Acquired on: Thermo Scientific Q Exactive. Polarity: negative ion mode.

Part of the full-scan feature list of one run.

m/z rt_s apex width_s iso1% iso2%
488.493 420 4.7e5 57 - -
384.484 420 4.7e5 57 - -
435.490 420 4.4e5 63 - -
836.010 420 4.4e5 47 61 -
117.019 421 3.4e6 10 4 -
128.035 421 3.3e6 13 7 -
131.035 421 7.1e5 10 - -
159.086 421 5.1e5 11 13 -
108.029 421 4.4e5 11 - -
145.051 421 4.3e5 10 - -
123.048 423 1.1e6 11 - -
77.015 423 7.6e5 13 - -
187.098 423 7.2e5 11 7 -
173.082 423 4.5e5 11 - -
101.024 424 1.2e6 9 - -
75.009 424 1.0e6 23 - -
92.034 424 9.6e5 24 - -
129.056 424 8.4e5 26 - -
92.928 425 3.5e6 17 - -
89.024 425 2.9e6 198 4 -
94.925 425 2.4e6 17 - -
255.233 425 2.4e6 132 16 1
73.029 425 1.2e6 55 - -
283.264 425 1.1e6 132 - -
96.922 425 4.5e5 16 - -
105.038 427 6.1e5 194 - -
190.037 428 2.3e6 10 7 -
115.076 428 9.1e5 152 7 -
87.045 428 6.8e5 81 5 7
96.970 428 6.6e5 27 - -
90.019 428 6.5e5 38 - -
164.035 428 5.4e5 7 7 -
134.047 428 4.8e5 137 8 -
155.911 428 4.3e5 6 - -
330.919 428 4.1e5 9 19 41
219.037 430 6.7e6 13 - -
221.034 430 2.3e6 13 - -
134.895 430 2.0e6 20 - -
234.048 430 1.4e6 10 - -
208.935 430 9.3e5 17 - -
143.108 430 9.1e5 124 - -
183.061 430 7.5e5 39 - -
101.061 430 6.8e5 104 6 -
157.123 430 6.6e5 366 - -
136.892 430 6.5e5 20 - -
182.930 430 5.6e5 6 - -
218.034 430 5.1e5 13 - -
236.045 430 4.5e5 10 - -
136.052 431 5.7e5 38 - -
126.905 431 4.8e5 22 - -
155.002 436 2.1e6 128 - -
118.041 437 8.9e5 41 - -
179.038 450 4.4e5 123 - -
157.037 463 4.0e5 9 - -
103.040 466 4.4e6 12 4 -
218.103 500 4.0e7 10 10 1
281.099 500 2.4e6 9 9 2
437.214 500 1.4e6 6 16 -
146.082 500 7.7e5 10 6 -
254.080 500 6.4e5 9 8 34
300.107 500 5.6e5 10 11 -
144.103 501 4.0e5 14 7 -
203.083 521 1.5e7 14 12 1
116.051 523 9.2e5 11 10 -
83.025 523 6.2e5 118 - -
106.041 523 4.5e5 11 - -
164.072 524 1.7e8 16 10 -
147.045 524 6.9e6 16 10 -
246.075 524 2.4e6 17 10 -
121.030 524 2.3e6 131 8 -
190.037 524 7.2e5 30 10 -
351.133 524 6.4e5 14 18 -
165.069 524 6.1e5 16 10 12
204.064 524 5.3e5 17 11 -
112.052 524 4.9e5 152 - -
132.868 524 4.6e5 39 - -
126.905 524 4.5e5 34 - -
116.929 524 4.2e5 88 - -
123.902 525 6.6e5 45 - -
340.034 525 6.1e5 16 14 39
164.006 530 1.2e6 11 10 -
164.005 537 5.7e5 9 - -
141.017 540 1.2e7 124 - -
201.026 540 1.1e6 63 - -
130.087 548 4.0e8 11 7 -
131.084 548 1.4e6 11 8 -
226.075 548 6.6e5 11 8 -
170.080 548 6.2e5 11 7 -
261.182 548 5.6e5 11 15 -
212.091 549 3.6e6 17 8 -
119.017 549 2.0e6 24 4 -
283.164 549 1.4e6 10 11 -
377.123 549 5.0e5 10 15 34
143.108 551 8.4e5 7 - -
306.050 551 6.3e5 15 11 40
130.040 552 4.9e6 13 7 -
130.040 556 2.8e6 11 12 -
128.036 575 1.6e6 20 6 2
179.038 575 4.3e5 31 - -
306.050 576 5.0e5 17 13 37
130.087 578 3.8e8 15 7 -
283.164 578 1.1e6 11 15 -
226.075 578 6.0e5 14 7 -
170.080 578 5.7e5 13 7 -
212.091 579 3.4e6 18 8 -
131.084 579 1.3e6 15 12 -
112.052 579 4.6e5 8 - -
121.030 586 2.3e6 478 - -
130.041 588 7.4e5 10 - -
142.020 595 5.7e5 184 - -
130.135 596 9.6e5 13 - -
148.044 599 1.4e7 32 6 5
230.047 600 6.9e5 19 - -
141.017 605 1.2e7 60 0 -
156.991 605 4.8e5 195 - -
217.003 606 3.0e6 115 6 1
201.026 606 1.4e6 61 14 -
174.992 609 7.7e5 34 5 -
298.161 612 1.9e6 7 5 -
199.969 613 1.5e6 12 3 10
196.062 615 3.2e6 10 9 -
187.098 615 4.4e5 9 8 -
116.929 616 2.2e6 16 - -
165.019 616 1.7e6 9 9 -
316.117 616 4.5e5 7 - -
265.083 618 1.2e6 9 11 -
99.006 618 1.1e6 100 2 -
194.906 618 9.2e5 23 - -
149.047 618 4.7e5 14 - -
284.145 619 5.1e5 9 5 -
134.895 623 7.4e5 14 - -
146.966 628 1.3e6 38 - -
400.112 628 5.3e5 11 12 9
180.067 631 7.8e7 14 10 1
383.123 631 3.0e6 11 17 1
202.049 631 1.7e6 21 9 -
262.070 631 1.6e6 17 10 -
163.040 631 1.3e6 13 10 -
119.050 631 1.3e6 14 8 -
265.044 631 9.7e5 14 9 -
93.035 631 7.5e5 16 7 -
361.141 631 4.3e5 9 18 -
405.105 632 5.8e5 17 17 -
180.144 635 6.8e5 9 12 -
115.077 641 6.7e5 228 - -
357.110 646 1.6e6 16 17 -
87.045 648 4.1e5 107 - -
117.069 649 5.4e5 6 - -
101.061 651 5.1e5 125 - -
94.981 652 4.2e6 78 - -
116.072 653 2.0e8 15 0 -
117.075 653 1.1e7 15 0 1
198.075 653 1.3e6 17 7 -
156.064 653 4.9e5 17 - -
126.905 653 4.1e5 137 - -
116.112 658 2.4e6 8 4 -
116.032 659 2.3e6 14 - -
116.111 662 7.6e5 7 14 -
172.958 672 4.6e5 74 - -
285.002 683 7.3e5 15 10 -
145.030 688 4.2e5 10 - -
248.072 689 7.9e6 36 - -
247.069 689 6.6e5 36 - -
87.027 690 6.3e5 7 - -
112.052 690 4.2e5 8 - -
220.050 693 1.0e6 28 - -
73.029 693 6.7e5 90 - -
106.041 693 5.0e5 6 - -
564.225 693 4.0e5 28 - -
143.024 695 8.6e5 34 6 -
122.045 695 7.9e5 11 - -
92.063 695 6.1e5 8 - -
245.220 695 6.1e5 8 - -
302.156 695 4.6e5 22 9 -
76.039 695 4.3e5 8 - -
221.053 696 1.2e7 29 - -
91.031 696 1.5e6 13 - -
184.995 696 1.4e6 15 - -
267.080 696 6.6e5 29 - -
134.047 696 4.1e5 8 - -
379.146 697 3.2e7 29 0 2
378.149 697 7.5e6 28 - -
378.143 697 4.9e6 29 - -
565.230 697 2.3e6 29 - -
377.146 697 1.1e6 28 - -
366.151 697 9.1e5 22 - -
87.027 697 7.3e5 7 - -
244.974 697 6.9e5 8 - -
223.050 699 3.8e6 29 - -
92.063 699 6.4e5 8 - -
74.044 699 4.9e5 8 - -
103.022 699 4.3e5 13 - -
74.004 699 4.0e5 25 - -
245.097 700 7.1e7 22 2 2
371.160 700 2.6e7 19 0 2
91.031 700 1.6e6 11 - -
73.020 700 1.2e6 22 - -
131.045 700 1.0e6 22 - -
148.052 700 9.3e5 21 - -
431.181 700 8.0e5 17 - -
